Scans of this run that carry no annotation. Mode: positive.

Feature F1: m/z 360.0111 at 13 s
peak|ProductMz|Rel. Int.
1|98.9899|7
2|123.0201|8
3|131.0185|6
4|144.0292|7
5|146.9942|10
6|150.0046|6
7|158.9952|7
8|163.0586|7
9|167.0272|9
10|170.0321|6
11|170.9945|8
12|173.0255|7
13|182.0332|100
14|182.9952|9
15|189.0181|7
16|191.0369|79
17|192.0440|7
18|194.9949|9
19|200.0451|16
20|201.0059|12
21|213.0039|9
22|219.0208|19
23|221.0432|11
24|227.2593|6
25|242.0490|6
26|261.0275|77
27|263.0272|9
28|263.0615|9
29|272.0667|48
30|276.0610|7
31|279.0400|63
32|281.0714|33
33|307.2505|6
34|321.0475|30
35|333.0510|6
36|353.0923|11

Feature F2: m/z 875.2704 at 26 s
peak|ProductMz|Rel. Int.
1|353.0908|7
2|362.0966|100
3|363.1013|8
4|364.0970|3
5|533.1558|12
6|533.6542|6
7|534.1562|3

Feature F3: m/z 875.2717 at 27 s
peak|ProductMz|Rel. Int.
1|353.0919|2
2|362.0965|100
3|363.0982|7
4|533.1555|13
5|533.6547|5
6|534.1567|2

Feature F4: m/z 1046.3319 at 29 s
peak|ProductMz|Rel. Int.
1|163.0599|4
2|325.1119|8
3|343.1240|7
4|362.0969|100
5|363.0968|11
6|364.0927|3
7|365.1056|19
8|366.1056|2
9|533.1561|46
10|533.6541|15
11|534.1563|6

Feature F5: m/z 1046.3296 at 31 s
peak|ProductMz|Rel. Int.
1|163.0606|5
2|325.1118|3
3|343.1247|4
4|360.1489|4
5|362.0969|100
6|363.0993|7
7|365.1078|15
8|533.1545|40
9|533.6575|17
10|534.1564|7

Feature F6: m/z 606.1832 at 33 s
peak|ProductMz|Rel. Int.
1|138.0572|12
2|167.0307|7
3|182.0316|15
4|191.0342|8
5|193.0388|8
6|200.0450|11
7|218.0961|13
8|218.1323|6
9|233.0459|6
10|242.0571|7
11|260.0929|7
12|262.0477|6
13|263.0697|8
14|264.0670|33
15|272.0631|41
16|279.0374|16
17|281.0709|7
18|311.0323|10
19|321.0470|11
20|329.0353|8
21|344.0900|7
22|345.1006|14
23|353.0982|20
24|362.0960|100
25|362.1564|6
26|435.1305|38
27|483.1122|11

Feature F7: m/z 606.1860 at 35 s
peak|ProductMz|Rel. Int.
1|92.0401|4
2|182.0324|6
3|191.0361|19
4|200.0469|8
5|204.0883|4
6|234.0521|4
7|243.0435|4
8|255.0334|5
9|255.0609|4
10|262.0829|4
11|263.0597|7
12|264.0847|5
13|268.0197|5
14|269.0109|5
15|272.0694|20
16|274.0707|6
17|281.0690|11
18|285.0679|5
19|321.0497|10
20|325.1644|5
21|334.0428|4
22|344.0956|5
23|345.0952|7
24|353.0971|10
25|362.0947|100
26|363.0867|4
27|365.1072|17
28|393.0703|4
29|426.1139|9
30|427.0852|4
31|427.1210|6
32|435.1245|36
33|466.1754|4

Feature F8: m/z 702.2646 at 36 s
peak|ProductMz|Rel. Int.
1|91.0401|2
2|127.0385|3
3|145.0491|16
4|163.0600|43
5|164.0618|2
6|191.0394|3
7|200.0431|5
8|263.0583|8
9|272.0648|8
10|281.0698|8
11|321.0449|3
12|325.1137|16
13|343.1281|4
14|344.0836|4
15|353.0913|17
16|362.0963|100
17|363.0979|7
18|365.1038|18
19|435.1257|2

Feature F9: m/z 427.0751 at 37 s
peak|ProductMz|Rel. Int.
1|110.9781|7
2|129.0261|7
3|152.9855|10
4|158.9954|18
5|164.9912|5
6|170.9997|7
7|173.0106|11
8|179.0194|14
9|182.9941|6
10|191.0376|5
11|192.0412|5
12|193.0141|8
13|195.0330|7
14|207.0711|6
15|219.0187|19
16|231.0210|8
17|241.9971|5
18|255.0426|5
19|259.0378|5
20|261.0315|63
21|263.0668|6
22|279.0381|100
23|321.0492|8

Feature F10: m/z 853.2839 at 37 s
peak|ProductMz|Rel. Int.
1|138.0536|4
2|139.0609|3
3|167.0917|3
4|168.0632|6
5|186.0833|4
6|204.0886|10
7|256.0865|2
8|279.0327|2
9|363.1160|2
10|365.1037|21
11|366.1375|9
12|435.1242|6
13|436.1321|3
14|483.0961|3
15|484.9977|2
16|508.1632|5
17|511.1633|100
18|512.1707|25
19|513.1630|10
20|514.2018|2
21|537.0318|2
22|603.1546|2

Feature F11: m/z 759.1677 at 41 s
peak|ProductMz|Rel. Int.
1|124.9876|7
2|171.9987|6
3|189.0056|7
4|220.0216|6
5|261.0271|49
6|261.0709|7
7|274.0878|8
8|279.0394|54
9|321.0547|34
10|322.0543|6
11|323.0513|6
12|348.0119|7
13|362.1151|7
14|363.0393|8
15|393.0897|7
16|417.0475|36
17|419.0433|16
18|420.0512|7
19|423.0521|6
20|435.0568|46
21|435.0944|11
22|436.0579|9
23|437.0576|19
24|465.7092|7
25|481.0732|7
26|483.0988|100
27|484.1042|32
28|513.1157|6
29|524.0361|8
30|543.1396|6
31|600.1919|6
32|603.1463|46
33|604.1398|9
34|605.1583|6
35|618.0313|7
36|627.5670|7

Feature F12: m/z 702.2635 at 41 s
peak|ProductMz|Rel. Int.
1|97.0291|2
2|145.0531|4
3|163.0595|24
4|263.0652|2
5|272.0657|5
6|281.0680|8
7|289.0958|4
8|325.1082|15
9|326.1104|2
10|333.0560|2
11|343.1207|4
12|344.0821|4
13|353.0920|20
14|354.0960|2
15|362.0964|100
16|363.0986|2
17|365.1053|20
18|644.0109|2

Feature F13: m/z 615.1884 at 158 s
peak|ProductMz|Rel. Int.
1|108.0511|5
2|169.0901|5
3|301.0725|24
4|337.1043|100
5|338.1067|18
6|340.9481|4
7|353.0409|4
8|354.1812|4
9|379.0269|4
10|379.0973|4
11|387.0039|4
12|396.9640|4
13|403.0603|5
14|408.0413|4
15|408.9670|5
16|417.0413|5
17|426.0609|5
18|441.2281|4
19|463.9163|4
20|466.9058|4
21|469.0668|5
22|472.9438|4
23|478.7725|5
24|485.5681|5
25|491.5649|4
26|492.1242|4
27|493.0296|4
28|511.0436|4
29|537.9595|4
30|548.4218|3

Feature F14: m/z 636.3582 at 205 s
peak|ProductMz|Rel. Int.
1|110.0722|32
2|169.1356|16
3|180.1140|20
4|181.0996|27
5|183.1513|53
6|205.1211|38
7|208.1078|51
8|209.0925|46
9|252.1099|43
10|262.1050|14
11|294.1794|53
12|306.2010|13
13|308.1854|19
14|322.1729|16
15|334.1875|22
16|339.1933|21
17|363.2069|30
18|365.2143|23
19|392.2299|29
20|393.2135|21
21|415.2550|28
22|420.2310|100
23|420.7293|41
24|448.2311|52
25|456.2748|14
26|468.7594|48
27|511.3052|18
28|511.8068|21
29|512.2997|15
30|519.2717|19
31|525.2973|17
32|560.3535|24
33|588.3557|39
34|589.3464|16
35|627.3492|26
36|630.3775|24

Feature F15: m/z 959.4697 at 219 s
peak|ProductMz|Rel. Int.
1|113.0681|4
2|125.0764|6
3|139.0556|6
4|143.1155|8
5|169.1306|5
6|170.1147|5
7|171.0796|7
8|183.1476|13
9|189.1263|6
10|211.1415|18
11|212.1511|5
12|286.1758|100
13|287.1825|9
14|335.1447|5
15|385.2390|8
16|477.7412|5
17|496.2699|7
18|516.2882|5
19|531.0281|5
20|632.3442|5
21|715.6606|6
22|825.3956|5
23|826.1431|5
24|830.3969|8
25|858.3881|4
26|858.9164|9
27|886.8849|5
28|887.9284|5
29|888.1849|5
30|901.9424|6

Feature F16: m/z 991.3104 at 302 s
peak|ProductMz|Rel. Int.
1|110.0721|15
2|115.0883|13
3|169.1302|28
4|183.1488|52
5|197.1254|21
6|198.1235|23
7|205.1167|20
8|211.1451|51
9|212.1483|11
10|217.1347|17
11|226.1198|100
12|245.1285|14
13|252.1099|19
14|268.1646|13
15|309.1525|11
16|323.1711|44
17|327.1692|24
18|354.1792|21
19|396.2263|15
20|436.2524|34
21|452.2855|18
22|453.2477|18
23|470.2384|15
24|507.2193|17
25|511.2950|24
26|534.3641|12
27|552.3166|12
28|578.2988|13
29|598.3032|17
30|624.3682|25
31|625.3715|15
32|640.3853|16
33|640.8886|14
34|753.4337|12
35|863.4917|14
36|933.5115|13

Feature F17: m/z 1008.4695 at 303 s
peak|ProductMz|Rel. Int.
1|110.0706|14
2|115.0856|17
3|129.1035|21
4|136.0788|17
5|183.1479|72
6|198.1245|18
7|205.1237|17
8|211.1460|51
9|226.1192|100
10|226.1597|20
11|227.1122|21
12|233.1281|15
13|245.1301|14
14|260.1154|17
15|264.1317|14
16|286.1774|14
17|323.1719|37
18|339.1993|25
19|339.2498|16
20|340.1623|14
21|354.1725|23
22|367.2308|20
23|396.2267|14
24|398.2105|14
25|412.2556|14
26|426.2412|15
27|436.2538|29
28|437.2621|14
29|444.2335|17
30|453.2448|16
31|470.2436|14
32|507.2354|17
33|534.3188|14
34|624.3703|23
35|677.4139|16
36|697.3698|18

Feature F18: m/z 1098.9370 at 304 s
peak|ProductMz|Rel. Int.
1|101.0699|14
2|110.0718|14
3|115.0895|16
4|169.1325|16
5|183.1505|33
6|197.1254|11
7|198.1256|10
8|205.1209|16
9|211.1455|29
10|226.1190|100
11|226.1586|15
12|227.1158|12
13|240.0956|16
14|323.1697|26
15|327.1671|24
16|339.2006|17
17|340.1862|14
18|354.1762|16
19|377.2164|9
20|388.1687|10
21|396.2320|10
22|408.2548|10
23|410.2403|10
24|422.2421|13
25|436.2558|34
26|448.2343|10
27|453.2395|17
28|507.2348|10
29|511.2821|14
30|596.3802|10
31|598.2961|13
32|624.3671|12
33|663.4254|12
34|784.9424|10
35|862.4741|13
36|863.4796|13

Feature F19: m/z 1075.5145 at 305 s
peak|ProductMz|Rel. Int.
1|101.0742|13
2|110.0698|20
3|115.0867|14
4|183.1493|40
5|198.1240|31
6|211.1462|41
7|226.1186|100
8|226.1563|16
9|230.1189|17
10|245.1259|15
11|280.1643|19
12|323.1694|25
13|324.1735|17
14|327.1689|20
15|339.2023|17
16|354.1721|17
17|377.2226|17
18|388.1705|19
19|426.2330|18
20|436.2494|17
21|448.2369|15
22|452.2878|18
23|453.2428|18
24|487.2285|13
25|507.2177|21
26|508.2299|16
27|511.2950|14
28|533.3035|16
29|574.8295|13
30|598.3052|24
31|624.3680|32
32|626.3754|15
33|640.3736|16
34|697.3693|13
35|721.4122|14
36|862.4814|22

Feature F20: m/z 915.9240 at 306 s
peak|ProductMz|Rel. Int.
1|101.0723|12
2|110.0749|13
3|183.1488|55
4|197.1281|17
5|198.1242|21
6|211.1427|57
7|217.1357|13
8|226.1192|100
9|226.1521|14
10|227.1208|15
11|242.1480|16
12|309.1564|19
13|323.1747|45
14|325.1843|11
15|327.1666|17
16|339.2026|18
17|354.1750|31
18|420.2278|12
19|436.2538|18
20|444.2404|16
21|448.2278|15
22|470.2413|17
23|487.2700|12
24|507.2260|17
25|511.2817|20
26|574.8363|14
27|598.3011|18
28|604.3360|12
29|624.3741|25
30|625.3771|11
31|640.3767|28
32|640.8837|20
33|663.4150|15
34|697.3785|22
35|721.4166|13
36|753.4413|17

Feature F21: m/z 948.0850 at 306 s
peak|ProductMz|Rel. Int.
1|101.0720|12
2|110.0702|18
3|115.0874|15
4|120.0834|21
5|169.1319|12
6|183.1476|89
7|197.1272|21
8|211.1442|38
9|217.1323|20
10|226.1195|100
11|227.1071|21
12|243.1140|15
13|261.1205|14
14|266.1272|14
15|323.1709|20
16|324.2261|19
17|327.1690|21
18|339.2059|14
19|339.2326|13
20|340.1693|25
21|349.1872|12
22|354.1794|25
23|355.1760|12
24|422.2363|18
25|436.2558|18
26|448.2279|12
27|453.2383|21
28|466.2408|16
29|507.2275|24
30|511.2848|14
31|566.3226|14
32|624.3683|33
33|691.4016|13
34|697.3559|16
35|785.4664|14
36|889.5718|12

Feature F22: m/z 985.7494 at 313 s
peak|ProductMz|Rel. Int.
1|159.0954|14
2|183.1490|53
3|198.1242|28
4|211.1444|38
5|212.1462|17
6|215.1385|17
7|217.1327|21
8|226.1172|100
9|226.1533|13
10|280.1661|15
11|323.1699|21
12|324.1680|14
13|324.2295|14
14|325.1889|22
15|354.1794|30
16|356.1938|16
17|379.2328|16
18|396.2326|13
19|413.7287|14
20|436.2522|30
21|438.3135|16
22|453.2544|21
23|484.7818|13
24|487.2773|13
25|507.2210|28
26|511.2859|28
27|598.3010|13
28|624.3837|13
29|625.3771|16
30|640.3929|17
31|640.8738|27
32|641.3834|13
33|697.3698|17
34|725.4474|15
35|729.4008|14
36|753.4332|17

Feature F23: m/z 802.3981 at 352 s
peak|ProductMz|Rel. Int.
1|120.9865|4
2|122.0583|3
3|136.0762|3
4|152.0705|6
5|152.8895|4
6|167.0219|5
7|170.0771|3
8|184.0714|5
9|188.0922|4
10|220.0380|29
11|250.0441|10
12|266.1602|4
13|268.0587|16
14|276.0600|3
15|286.0646|5
16|294.0524|4
17|337.2740|100
18|337.3291|5
19|338.2776|30
20|378.1544|3
21|405.9126|3
22|430.1080|6
23|437.1875|4
24|443.2199|3
25|447.9351|3
26|448.1363|4
27|494.9570|4
28|518.4973|3
29|556.3027|14
30|557.2957|3
31|583.2695|4
32|598.8961|4
33|604.3309|4
34|619.2178|3
35|677.4072|4
36|802.4055|4

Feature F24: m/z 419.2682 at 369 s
peak|ProductMz|Rel. Int.
1|164.0242|4
2|178.1638|5
3|180.8931|4
4|211.1018|10
5|212.0277|4
6|213.0978|4
7|220.0183|5
8|225.0590|5
9|229.1123|28
10|230.1127|8
11|240.9069|4
12|241.0826|4
13|244.9515|4
14|246.9310|4
15|247.1219|63
16|248.1229|5
17|248.1467|4
18|249.1316|3
19|265.0745|4
20|265.1315|100
21|266.1344|6
22|283.1467|11
23|297.0043|4
24|306.8754|4
25|319.0220|5
26|321.0623|4
27|321.1552|6
28|334.0799|5
29|336.0767|4
30|341.0571|3
31|341.1632|4
32|365.1933|3
33|366.8196|3
34|375.0443|5
35|379.0956|7
36|383.2447|5

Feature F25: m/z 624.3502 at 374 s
peak|ProductMz|Rel. Int.
1|234.0550|3
2|337.2740|11
3|338.2782|4
4|393.9698|3
5|415.9737|2
6|455.9866|4
7|475.9976|2
8|477.9867|5
9|540.0052|14
10|558.0171|5
11|622.0284|100

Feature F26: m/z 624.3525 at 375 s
peak|ProductMz|Rel. Int.
1|234.0513|2
2|337.2737|5
3|393.9707|4
4|413.9757|2
5|475.9934|4
6|477.9895|5
7|540.0065|13
8|558.0118|5
9|622.0281|100

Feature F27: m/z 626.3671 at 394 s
peak|ProductMz|Rel. Int.
1|99.9927|4
2|133.1042|4
3|136.0759|5
4|191.1788|6
5|195.1784|4
6|234.0547|14
7|235.0529|4
8|247.2385|5
9|267.9438|5
10|268.9362|4
11|291.0230|4
12|298.8463|4
13|321.8209|5
14|336.1835|4
15|339.2878|48
16|340.2938|8
17|341.2950|5
18|354.2033|5
19|374.9729|5
20|387.0021|4
21|393.9707|4
22|396.9817|4
23|408.7648|4
24|431.7773|5
25|434.0735|4
26|445.1391|5
27|455.9876|5
28|477.9798|5
29|478.9964|4
30|511.5884|5
31|541.0212|6
32|542.0273|5
33|559.0214|6
34|565.1981|5
35|623.0325|100
36|624.0340|45

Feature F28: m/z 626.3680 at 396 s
peak|ProductMz|Rel. Int.
1|94.0693|3
2|125.1309|3
3|127.9925|3
4|140.0661|3
5|154.0908|3
6|172.0978|3
7|200.9616|4
8|234.0555|9
9|272.9336|4
10|276.1629|3
11|299.9352|3
12|311.9762|5
13|331.9530|3
14|337.9491|4
15|339.2881|31
16|340.2868|8
17|341.2986|4
18|353.9507|3
19|394.9716|3
20|414.9875|5
21|419.4567|4
22|425.0045|3
23|473.2182|3
24|475.9793|3
25|477.0017|4
26|478.9950|4
27|480.0732|3
28|526.2212|4
29|540.0135|4
30|541.0026|16
31|541.9987|6
32|559.0106|4
33|622.0411|3
34|623.0323|100
35|623.1271|6
36|624.0308|36

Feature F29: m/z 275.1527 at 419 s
peak|ProductMz|Rel. Int.
1|84.9562|1
2|136.9941|2
3|153.0058|2
4|170.0225|2
5|179.0623|4
6|185.1374|2
7|187.0659|1
8|189.0636|2
9|203.1412|2
10|206.0988|2
11|208.0380|1
12|215.0931|1
13|229.1282|2
14|233.1045|1
15|239.1338|16
16|240.1370|4
17|247.0782|1
18|249.1413|1
19|257.1412|22
20|275.1522|100

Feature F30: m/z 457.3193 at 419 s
peak|ProductMz|Rel. Int.
1|239.1320|11
2|257.1430|22
3|258.1454|5
4|275.1530|100
5|276.1564|6
6|277.1854|8
7|278.2825|2
8|293.1635|46
9|294.1663|6
10|311.1741|8

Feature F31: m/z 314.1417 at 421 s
peak|ProductMz|Rel. Int.
1|84.9605|7
2|95.0874|6
3|105.0405|4
4|115.0375|6
5|115.9675|5
6|118.0865|4
7|120.0933|4
8|136.9550|6
9|146.9855|4
10|147.1141|5
11|149.0227|5
12|149.0580|8
13|160.9710|4
14|161.1352|5
15|165.0415|5
16|174.9911|5
17|189.1134|5
18|205.0694|5
19|239.1359|15
20|243.1261|4
21|253.1091|4
22|257.1436|17
23|258.1424|7
24|261.0732|4
25|269.0862|8
26|270.0826|4
27|271.0979|9
28|275.1543|100
29|275.2143|6
30|275.2544|4
31|291.1595|4
32|293.1635|31
33|294.1656|16
34|297.1561|5
35|308.8723|4

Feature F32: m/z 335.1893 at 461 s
peak|ProductMz|Rel. Int.
1|110.9763|11
2|116.9914|8
3|131.0002|11
4|140.9841|8
5|149.0088|16
6|149.9963|5
7|152.0187|5
8|152.9845|5
9|153.0722|6
10|157.0141|12
11|165.0049|11
12|168.9823|5
13|170.9944|14
14|175.0579|5
15|177.0226|5
16|182.9930|9
17|183.0334|5
18|185.0118|16
19|186.0135|6
20|186.9853|6
21|187.0056|9
22|189.0077|11
23|191.0029|10
24|199.0266|5
25|201.0142|5
26|201.0382|6
27|203.0087|7
28|245.1078|7
29|254.0705|5
30|264.2816|5
31|281.0963|8
32|317.1805|100
33|318.1839|8
34|329.1205|5
35|333.1535|14
36|335.1891|100

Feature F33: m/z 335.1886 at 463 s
peak|ProductMz|Rel. Int.
1|105.0346|5
2|116.9845|5
3|120.9595|5
4|131.0004|9
5|140.9831|10
6|149.0590|7
7|153.9912|6
8|154.9967|7
9|155.9862|8
10|157.0185|9
11|161.0097|6
12|165.0066|9
13|170.9952|15
14|174.9868|10
15|176.9841|7
16|183.0089|12
17|184.9845|5
18|185.0091|9
19|189.0065|15
20|191.0084|7
21|209.0183|6
22|218.0031|5
23|220.0067|8
24|225.0376|9
25|236.0649|5
26|239.0400|6
27|243.0824|5
28|252.0497|5
29|253.1376|6
30|275.1054|5
31|279.1192|5
32|317.1810|100
33|318.1803|20
34|331.1378|9
35|333.1507|6
36|335.1905|99

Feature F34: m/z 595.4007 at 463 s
peak|ProductMz|Rel. Int.
1|107.0135|2
2|157.9756|2
3|184.0750|2
4|299.1921|2
5|301.2015|4
6|302.2002|3
7|307.1580|2
8|313.2804|3
9|316.3370|2
10|317.1794|77
11|318.1835|12
12|319.1850|3
13|335.1897|100
14|335.7596|2
15|336.1918|26
16|337.1877|2
17|353.1954|3
18|355.2143|3
19|577.5082|2

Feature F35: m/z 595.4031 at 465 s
peak|ProductMz|Rel. Int.
1|179.1797|4
2|184.0796|3
3|188.9507|3
4|201.1799|4
5|217.0733|4
6|264.2680|3
7|273.1847|5
8|274.1903|3
9|279.2858|4
10|313.2708|6
11|314.2764|4
12|317.1783|87
13|318.1794|12
14|318.2350|4
15|319.1826|7
16|323.1940|4
17|335.1892|100
18|336.1965|11
19|337.1832|4
20|338.0961|3
21|353.1927|5
22|386.1853|4
23|403.9681|4
24|465.0609|4
25|528.9331|4

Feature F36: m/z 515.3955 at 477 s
peak|ProductMz|Rel. Int.
1|95.0822|5
2|100.9940|6
3|110.1074|6
4|112.0286|26
5|130.9997|11
6|141.0255|5
7|149.0130|10
8|149.0348|8
9|167.0212|37
10|179.1755|5
11|223.0491|68
12|224.0543|14
13|231.1432|41
14|232.0148|5
15|232.1498|7
16|240.1393|8
17|295.1952|19
18|313.2057|54
19|313.2812|10
20|331.2160|100
21|332.2150|17
22|339.2909|8
23|349.1974|5
24|349.2272|17
25|350.2571|47
26|350.7616|43
27|351.0956|5
28|352.2595|5
29|359.2690|13
30|369.2333|10
31|387.2426|30
32|388.2505|6
33|405.2529|24
34|406.2477|5
35|461.2680|5
36|512.3444|5

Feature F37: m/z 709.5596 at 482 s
peak|ProductMz|Rel. Int.
1|124.9997|3
2|141.0402|3
3|184.0738|23
4|244.1430|2
5|256.0011|2
6|318.1870|2
7|350.2149|2
8|353.2660|100
9|354.2722|19
10|356.2499|2
11|362.8901|2
12|365.1024|3
13|367.7576|2
14|369.2276|5
15|379.2808|83
16|380.2859|21
17|381.2949|4
18|397.0698|2
19|411.3349|3
20|412.3495|3
21|414.9916|2
22|538.2993|2
23|542.3497|2
24|546.9671|2
25|618.2719|3
26|649.4686|2

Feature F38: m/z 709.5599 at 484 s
peak|ProductMz|Rel. Int.
1|136.9753|4
2|161.0064|5
3|170.9875|3
4|173.0449|7
5|184.0747|69
6|184.1489|4
7|185.0709|5
8|247.2021|4
9|263.2378|4
10|291.0699|4
11|318.9582|4
12|336.1637|5
13|337.2045|15
14|353.2657|100
15|354.1906|4
16|354.2222|4
17|354.2672|26
18|355.2639|4
19|366.2263|5
20|377.1528|12
21|378.1606|4
22|379.2818|70
23|380.2862|24
24|392.2794|3
25|397.1564|7
26|411.2421|4
27|411.3549|4
28|426.3223|4
29|427.3233|7
30|437.3661|4
31|450.0504|5
32|577.5178|4
33|597.3872|4
34|667.1104|5
35|706.5560|5
36|707.5539|4

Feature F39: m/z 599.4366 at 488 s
peak|ProductMz|Rel. Int.
1|126.1266|3
2|133.9713|3
3|188.9497|3
4|191.0331|5
5|224.9850|3
6|258.9795|4
7|279.1195|4
8|281.0470|5
9|314.2805|4
10|319.1973|31
11|320.2064|6
12|321.2272|5
13|321.2639|4
14|329.9290|3
15|337.2070|100
16|338.2097|13
17|355.2142|24
18|356.2145|7
19|369.0447|4
20|409.2612|3
21|415.8152|3
22|419.2648|3
23|434.9554|3
24|501.2571|3
25|560.6375|3

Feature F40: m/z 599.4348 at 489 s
peak|ProductMz|Rel. Int.
1|184.0700|5
2|256.9759|4
3|282.6889|5
4|285.0154|5
5|300.0718|4
6|312.0111|4
7|319.1942|33
8|321.2006|4
9|321.2276|4
10|337.2047|100
11|338.2059|14
12|339.2101|6
13|339.2693|5
14|349.2056|4
15|353.2715|5
16|355.2154|33
17|356.2189|7
18|360.2221|10
19|365.0982|5
20|411.3282|4
21|422.3081|4
22|423.8495|4
23|434.1867|5
24|453.2353|4
25|521.6472|4
26|596.5303|4

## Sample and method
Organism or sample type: Homo sapiens
MS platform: maXis
Method: positive ESI, C18 RP-UPLC, maXis Impact, 10 uL injection
Clinical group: healthy
Extract: methanol-water (4:1)
Material: breast milk
